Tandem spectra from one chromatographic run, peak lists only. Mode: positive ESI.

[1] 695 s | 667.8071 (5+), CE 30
237.0760 100%; 664.4006 27%; 281.1022 27%; 325.1288 19%; 667.8073 17%; 664.6002 14%; 369.1551 12%; 238.0794 12%; 243.1516 10%; 265.1648 8%;
664.8019 8%; 664.2003 7%; 413.1798 5%; 251.6650 5%

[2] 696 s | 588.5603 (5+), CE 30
237.0760 100%; 221.1387 45%; 281.1023 42%; 325.1288 30%; 369.1548 19%; 243.1518 14%; 265.1648 13%; 238.0795 11%; 229.6520 10%; 283.1748 9%;
413.1799 9%; 251.6651 8%; 355.2644 8%; 221.6401 8%

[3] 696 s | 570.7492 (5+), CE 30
237.0762 100%; 281.1025 47%; 221.1388 43%; 325.1288 32%; 199.1255 29%; 562.8447 19%; 369.1552 18%; 243.1521 15%; 198.0891 14%; 265.1650 13%;
413.1808 12%; 238.0794 11%; 283.1750 11%; 229.6523 8%

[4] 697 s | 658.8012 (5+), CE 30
237.0760 100%; 281.1023 39%; 325.1286 25%; 655.7966 16%; 655.5986 16%; 369.1549 15%; 243.1518 14%; 238.0794 13%; 265.1647 10%; 229.6519 8%;
251.6646 8%; 283.1751 8%; 413.1811 8%; 309.1910 8%

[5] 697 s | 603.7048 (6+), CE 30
281.1022 100%; 325.1285 76%; 369.1548 49%; 265.1649 38%; 283.1752 27%; 413.1809 26%; 309.1914 19%; 327.2013 18%; 251.6649 17%; 282.1063 16%;
263.0917 14%; 371.2282 13%; 353.2171 13%; 273.6785 13%

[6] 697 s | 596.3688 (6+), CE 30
429.1188 100%; 385.0923 67%; 561.1979 33%; 579.2082 24%; 430.1224 13%; 281.1025 13%; 325.1289 9%; 369.1554 9%; 473.1453 9%; 386.0958 7%;
562.2007 6%; 517.1714 4%; 580.2118 4%; 359.0768 4%

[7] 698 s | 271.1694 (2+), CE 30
85.0286 100%; 271.1689 53%; 81.0701 43%; 95.0855 43%; 67.0548 31%; 60.0814 22%; 109.1012 20%; 243.1376 15%; 250.1456 13%; 277.2160 12%;
144.1021 11%; 88.0394 9%; 162.1125 9%; 93.0698 7%

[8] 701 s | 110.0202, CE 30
68.5273 100%; 68.5233 82%; 97.4268 79%; 57.0701 39%; 90.3719 39%; 97.4213 38%; 61.0432 33%; 80.6240 30%

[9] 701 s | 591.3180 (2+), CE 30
89.0598 100%; 301.1550 92%; 133.0860 71%; 110.0363 65%; 180.1020 35%; 87.0442 34%; 177.1123 31%; 303.1707 24%; 88.0233 18%; 193.0497 17%;
102.0676 17%; 591.3135 14%; 149.0235 12%; 103.0390 11%

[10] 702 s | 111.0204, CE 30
97.4222 100%; 70.4689 32%; 87.4362 31%; 88.8070 30%; 64.5310 28%; 104.1800 26%; 101.4777 25%; 80.9270 25%

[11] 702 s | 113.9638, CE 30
97.4252 100%; 68.2629 94%; 68.2591 56%; 58.7573 31%; 62.0812 28%

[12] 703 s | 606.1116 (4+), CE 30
177.1122 100%; 193.0497 91%; 237.0760 85%; 281.1022 60%; 221.1387 49%; 325.1285 37%; 199.1254 32%; 176.0757 27%; 369.1543 24%; 243.1517 21%;
198.0890 20%; 168.1071 19%; 265.1651 16%; 175.0968 14%

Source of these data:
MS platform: Thermo Scientific Q Exactive Plus
